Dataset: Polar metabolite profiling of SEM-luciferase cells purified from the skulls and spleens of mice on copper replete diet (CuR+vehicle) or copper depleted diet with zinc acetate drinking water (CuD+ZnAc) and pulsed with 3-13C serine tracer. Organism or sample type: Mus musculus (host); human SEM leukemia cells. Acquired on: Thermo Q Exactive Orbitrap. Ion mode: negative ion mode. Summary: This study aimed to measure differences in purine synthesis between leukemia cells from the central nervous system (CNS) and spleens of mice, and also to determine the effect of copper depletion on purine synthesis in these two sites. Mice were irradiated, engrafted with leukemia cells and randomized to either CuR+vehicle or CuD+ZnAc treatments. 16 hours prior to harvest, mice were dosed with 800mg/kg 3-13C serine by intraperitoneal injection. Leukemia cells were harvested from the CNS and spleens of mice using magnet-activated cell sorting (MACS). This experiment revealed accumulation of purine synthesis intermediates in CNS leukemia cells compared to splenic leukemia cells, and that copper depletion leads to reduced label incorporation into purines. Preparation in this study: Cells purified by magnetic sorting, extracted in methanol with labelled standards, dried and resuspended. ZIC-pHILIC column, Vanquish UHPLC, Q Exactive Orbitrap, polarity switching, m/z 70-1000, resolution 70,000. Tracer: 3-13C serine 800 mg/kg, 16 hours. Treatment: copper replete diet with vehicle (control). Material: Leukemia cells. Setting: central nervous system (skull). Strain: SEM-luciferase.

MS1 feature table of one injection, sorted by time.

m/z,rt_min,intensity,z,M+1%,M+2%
98.949,0.05,3.9e5,-,-,-
134.865,0.20,2.4e5,-,-,-
416.844,0.32,1.4e5,-,-,-
400.870,0.34,1.7e5,-,-,-
125.900,0.42,3.4e5,-,-,-
155.001,0.46,1.1e5,-,-,-
258.986,0.48,2.8e5,-,-,-
350.977,0.49,1.7e5,-,-,-
257.982,0.57,2.0e6,-,-,-
122.968,0.57,1.1e6,-,-,-
80.965,0.59,2.2e6,-,-,-
125.901,0.59,3.6e5,-,-,-
138.942,0.59,3.3e5,-,-,-
259.985,0.59,3.0e5,-,-,-
184.969,0.59,2.9e5,-,-,-
259.978,0.59,2.0e5,-,-,-
228.013,0.59,1.1e5,-,-,-
229.987,0.59,1.1e5,-,-,-
171.961,0.67,1.6e5,-,-,-
140.979,0.69,3.3e5,-,-,-
132.057,0.79,5.4e5,-,-,-
148.052,0.79,2.6e5,-,-,-
175.063,0.79,2.1e5,-,-,-
162.068,0.79,1.5e5,-,-,-
198.079,0.79,1.5e5,-,-,-
147.068,0.79,1.3e5,-,-,-
186.079,0.79,1.1e5,-,-,-
114.937,0.81,3.6e5,-,-,-
107.037,0.85,3.3e5,-,-,-
163.063,0.87,2.6e5,-,-,-
121.052,0.87,2.6e5,-,-,-
232.925,0.87,2.4e5,-,-,-
122.036,0.87,1.5e5,-,-,-
194.941,0.87,1.5e5,-,-,-
133.052,0.87,1.3e5,-,-,-
118.041,0.87,1.1e5,-,-,-
350.872,0.92,1.9e5,-,-,-
122.968,0.94,1.1e6,-,-,-
294.905,0.94,2.2e5,-,-,-
220.888,0.94,1.3e5,-,-,-
80.965,0.96,2.3e6,-,-,-
80.012,0.96,1.0e6,-,-,-
204.914,0.96,6.1e5,-,-,-
182.932,0.96,2.3e5,-,-,-
166.958,1.04,4.4e5,-,-,-
244.907,1.04,3.8e5,-,-,-
178.935,1.04,2.3e5,-,-,-
132.868,1.08,3.9e5,-,-,-
351.013,1.14,2.4e5,-,-,-
162.961,1.22,1.3e6,-,-,-
228.933,1.22,7.0e5,-,-,-
154.948,1.22,3.3e5,-,-,-
114.937,1.22,3.1e5,-,-,-
100.986,1.24,2.5e6,-,-,-
125.901,1.24,2.8e5,-,-,-
206.951,1.24,1.2e5,-,-,-
203.987,1.24,1.1e5,-,-,-
145.984,1.26,1.9e5,-,-,-
366.988,1.26,1.1e5,-,-,-
106.041,1.35,1.7e6,-,-,-
364.992,1.35,1.1e6,-,-,-
132.057,1.35,9.1e5,-,-,-
107.037,1.35,7.7e5,-,-,-
188.940,1.35,6.0e5,-,-,-
163.063,1.35,5.9e5,-,-,-
148.052,1.35,5.3e5,-,-,-
121.052,1.35,4.7e5,-,-,-
145.052,1.35,4.3e5,-,-,-
122.036,1.35,4.0e5,-,-,-
134.036,1.35,4.0e5,-,-,-
136.052,1.35,4.0e5,-,-,-
114.937,1.35,3.8e5,-,-,-
120.057,1.35,2.8e5,-,-,-
150.068,1.35,2.6e5,-,-,-
133.052,1.35,2.5e5,-,-,-
118.041,1.35,2.3e5,-,-,-
202.074,1.35,1.9e5,-,-,-
92.026,1.35,1.5e5,-,-,-
107.025,1.35,1.3e5,-,-,-
214.073,1.35,1.2e5,-,-,-
118.005,1.35,1.2e5,-,-,-
146.073,1.35,1.2e5,-,-,-
135.057,1.35,1.1e5,-,-,-
362.994,1.37,2.9e5,-,-,-
132.057,1.51,6.8e5,-,-,-
148.052,1.51,3.9e5,-,-,-
122.036,1.51,2.3e5,-,-,-
105.046,1.51,2.0e5,-,-,-
337.186,1.51,1.6e5,-,-,-
210.079,1.51,1.3e5,-,-,-
325.169,1.53,1.4e5,-,-,-
368.319,1.53,1.4e5,-,-,-
82.041,1.57,1.5e5,-,-,-
111.057,1.57,1.2e5,-,-,-
82.030,1.57,1.2e5,-,-,-
222.086,1.57,1.2e5,-,-,-
135.971,1.61,3.0e5,-,-,-
311.224,1.61,1.2e5,-,-,-
337.014,1.61,1.1e5,-,-,-
228.161,1.65,2.3e5,-,-,-
